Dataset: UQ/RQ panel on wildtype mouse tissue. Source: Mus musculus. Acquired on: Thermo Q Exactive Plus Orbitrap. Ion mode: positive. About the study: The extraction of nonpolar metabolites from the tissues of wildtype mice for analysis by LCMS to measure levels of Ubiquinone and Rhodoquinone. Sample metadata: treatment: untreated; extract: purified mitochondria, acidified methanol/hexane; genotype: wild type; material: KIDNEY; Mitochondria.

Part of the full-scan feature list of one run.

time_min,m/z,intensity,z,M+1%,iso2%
5.28,713.647,1.2e5,1,48,28
5.28,955.723,1.0e5,1,71,-
5.28,927.725,9.1e4,-,-,-
5.28,657.613,6.6e4,-,-,-
5.28,958.721,4.6e4,-,-,-
5.28,783.687,3.9e4,-,-,-
5.29,959.719,8.3e4,1,61,68
5.29,952.734,4.9e4,-,-,-
5.29,831.649,4.0e4,-,-,-
5.30,712.234,1.2e5,1,69,56
5.30,683.960,8.5e4,1,67,61
5.30,684.450,8.0e4,2,71,-
5.30,727.590,6.4e4,-,-,-
5.30,966.652,5.9e4,-,-,-
5.30,771.614,5.8e4,-,-,-
5.30,691.181,5.5e4,-,-,-
5.30,625.635,5.2e4,1,29,-
5.30,772.531,4.9e4,-,-,-
5.30,716.544,4.8e4,-,-,-
5.30,954.758,4.7e4,-,-,-
5.30,669.176,4.6e4,-,-,-
5.30,823.636,4.5e4,-,-,-
5.31,810.612,1.0e5,-,-,-
5.31,879.720,8.9e4,-,-,-
5.31,788.667,8.3e4,-,-,-
5.31,809.586,7.8e4,-,-,-
5.31,789.525,6.3e4,-,-,-
5.31,701.565,6.3e4,-,-,-
5.31,971.765,5.9e4,-,-,-
5.31,837.638,5.4e4,-,-,-
5.31,783.587,5.1e4,-,-,-
5.31,739.522,5.1e4,-,-,-
5.31,784.576,4.6e4,-,-,-
5.32,829.705,5.9e4,-,-,-
5.32,854.718,4.8e4,-,-,-
5.32,762.531,3.9e4,-,-,-
5.33,819.636,1.9e5,1,48,16
5.33,939.748,1.2e5,-,-,-
5.33,915.689,9.3e4,-,-,-
5.33,967.736,6.7e4,-,-,-
5.33,751.534,5.7e4,-,-,-
5.33,836.607,5.5e4,-,-,-
5.33,739.647,4.0e4,-,-,-
5.34,767.622,1.4e5,1,53,-
5.34,814.683,9.8e4,-,-,-
5.34,914.694,8.5e4,-,-,-
5.34,634.453,7.8e4,-,-,-
5.34,783.564,6.2e4,-,-,-
5.34,828.668,5.5e4,-,-,-
5.36,853.712,7.5e4,1,61,-
5.36,838.650,6.5e4,-,-,-
5.36,832.571,6.4e4,-,-,-
5.37,736.648,9.1e4,1,64,-
5.37,757.565,7.5e4,1,78,63
5.37,837.648,7.4e4,-,-,-
5.37,777.652,4.9e4,-,-,-
5.38,890.796,1.3e5,-,-,-
5.38,855.753,9.6e4,-,-,-
5.39,811.619,1.1e5,-,-,-
5.39,785.612,4.8e4,-,-,-
5.39,600.467,4.4e4,-,-,-
5.40,963.691,1.1e5,1,62,-
5.40,710.629,9.4e4,1,61,23
5.40,732.568,5.5e4,-,-,-
5.40,773.514,4.8e4,-,-,-
5.40,727.459,4.8e4,1,31,-
5.41,908.686,8.1e4,-,-,-
5.41,878.724,7.2e4,-,-,-
5.41,861.627,6.8e4,-,-,-
5.41,789.506,5.3e4,-,-,-
5.42,880.733,6.2e4,-,-,-
5.42,857.669,5.4e4,-,-,-
5.42,808.581,4.8e4,-,-,-
5.42,822.616,4.0e4,1,66,-
5.43,994.790,1.0e5,1,78,43
5.43,689.574,6.8e4,-,-,-
5.43,862.775,6.5e4,-,-,-
5.44,999.740,1.9e5,-,-,-
5.44,882.746,8.0e4,-,-,-
5.44,914.765,7.6e4,-,-,-
5.44,739.503,5.3e4,-,-,-
5.44,623.505,4.8e4,1,48,-
5.45,856.761,5.9e4,-,-,-
5.45,785.598,4.5e4,-,-,-
5.46,887.665,1.7e5,-,-,-
5.46,957.729,1.4e5,1,63,67
5.47,859.681,1.3e5,1,64,-
5.47,993.691,5.0e4,-,-,-
5.47,888.655,4.9e4,-,-,-
5.48,608.634,1.5e5,1,46,13
5.48,888.760,1.0e5,1,45,-
5.48,961.726,7.4e4,1,54,67
5.48,730.572,5.6e4,-,-,-
5.48,771.596,4.3e4,-,-,-
5.48,616.472,3.9e4,-,-,-
5.49,740.604,1.7e5,-,-,-
5.49,927.751,1.2e5,1,66,-
5.49,753.562,1.1e5,1,69,-
5.49,905.705,1.0e5,-,-,-
5.49,676.657,9.5e4,-,-,-
5.49,752.570,8.4e4,-,-,-
5.49,775.550,5.7e4,1,63,-
5.49,828.713,5.6e4,-,-,-
5.49,954.776,4.7e4,-,-,-
5.49,858.697,4.3e4,-,-,-
5.50,842.686,1.8e5,-,-,-
5.50,688.611,1.2e5,-,-,-
5.50,914.679,1.1e5,-,-,-
5.50,698.644,8.4e4,-,-,-
5.50,631.544,7.7e4,-,-,-
5.51,907.690,1.5e5,-,-,-
5.51,985.765,1.4e5,-,-,-
5.51,906.684,1.3e5,-,-,-
5.51,772.510,6.9e4,-,-,-
5.51,700.617,4.8e4,-,-,-
5.51,672.863,4.5e4,-,-,-
5.51,752.096,4.4e4,-,-,-
5.51,776.550,4.0e4,-,-,-
5.52,986.788,9.4e4,-,-,-
5.52,857.704,8.1e4,-,-,-
5.52,984.736,8.0e4,-,-,-
5.52,879.727,7.1e4,-,-,-
5.52,766.521,6.3e4,1,40,-
5.52,737.542,6.2e4,-,-,-
5.52,668.628,5.3e4,-,-,-
5.53,632.415,4.4e4,-,-,-
5.53,744.557,4.3e4,-,-,-
5.53,774.571,3.8e4,-,-,-
5.54,738.501,1.4e5,-,-,-
5.54,875.553,1.3e5,1,62,-
5.54,825.091,1.2e5,1,28,-
5.54,823.582,9.6e4,-,-,-
5.54,678.473,8.8e4,-,-,-
5.54,743.543,6.0e4,-,-,-
5.54,943.755,4.9e4,-,-,-
5.54,744.546,4.8e4,-,-,-
5.54,639.638,4.2e4,-,-,-
5.54,790.538,3.9e4,-,-,-
5.55,717.427,1.5e5,-,-,-
5.55,818.017,9.4e4,-,-,-
5.55,617.458,8.5e4,1,44,-
5.55,683.635,7.3e4,-,-,-
5.55,650.869,6.9e4,-,-,-
5.55,632.850,5.5e4,-,-,-
5.55,901.545,5.4e4,-,-,-
5.55,677.664,5.2e4,-,-,-
5.55,785.586,4.4e4,-,-,-
5.55,658.504,4.1e4,-,-,-
5.55,614.484,3.9e4,-,-,-
5.55,678.668,3.9e4,-,-,-
5.56,671.500,1.9e5,-,-,-
5.56,888.523,1.6e5,1,80,63
5.56,777.620,1.6e5,1,71,-
5.56,812.969,1.5e5,1,56,-
5.56,795.936,1.4e5,1,55,-
5.56,793.606,1.4e5,-,-,-
5.56,763.599,1.3e5,-,-,-
5.56,812.335,1.0e5,-,-,-
5.56,620.438,9.1e4,-,-,-
5.56,605.610,8.5e4,-,-,-
5.56,740.567,6.7e4,-,-,-
5.56,668.632,6.4e4,-,-,-
5.56,731.569,5.8e4,-,-,-
5.56,657.492,5.4e4,-,-,-
5.56,789.525,5.0e4,-,-,-
5.56,701.551,4.8e4,-,-,-
5.56,886.588,4.5e4,-,-,-
5.56,717.559,4.3e4,-,-,-
5.56,686.530,4.1e4,1,71,-
5.56,685.523,4.0e4,-,-,-
5.56,600.558,4.0e4,-,-,-
5.56,611.551,3.9e4,-,-,-
5.57,897.547,1.7e5,-,-,-
5.57,812.900,1.4e5,-,-,-
5.57,795.866,1.4e5,-,-,-
5.57,881.746,1.0e5,-,-,-
5.57,727.570,6.8e4,-,-,-
5.57,631.469,6.6e4,-,-,-
5.57,854.554,5.5e4,-,-,-
5.57,679.468,4.6e4,-,-,-
5.57,946.474,4.1e4,1,90,-
5.57,655.493,3.9e4,-,-,-
5.58,854.690,1.4e5,-,-,-
5.58,817.355,1.3e5,-,-,-
5.58,887.523,7.5e4,-,-,-
5.58,728.562,4.6e4,-,-,-
5.59,716.428,9.5e4,-,-,-
5.59,718.429,8.3e4,1,35,-
5.59,885.586,8.2e4,-,-,-
5.59,644.494,7.1e4,-,-,-
5.59,628.500,5.9e4,-,-,-
5.59,987.748,4.9e4,-,-,-
5.59,773.529,4.8e4,-,-,-
5.59,642.506,4.8e4,-,-,-
5.60,855.692,1.4e5,-,-,-
5.60,685.635,6.5e4,-,-,-
5.60,877.563,6.4e4,-,-,-
5.60,996.791,4.7e4,-,-,-
5.62,971.786,1.4e5,1,45,-
5.62,991.715,1.3e5,1,64,-
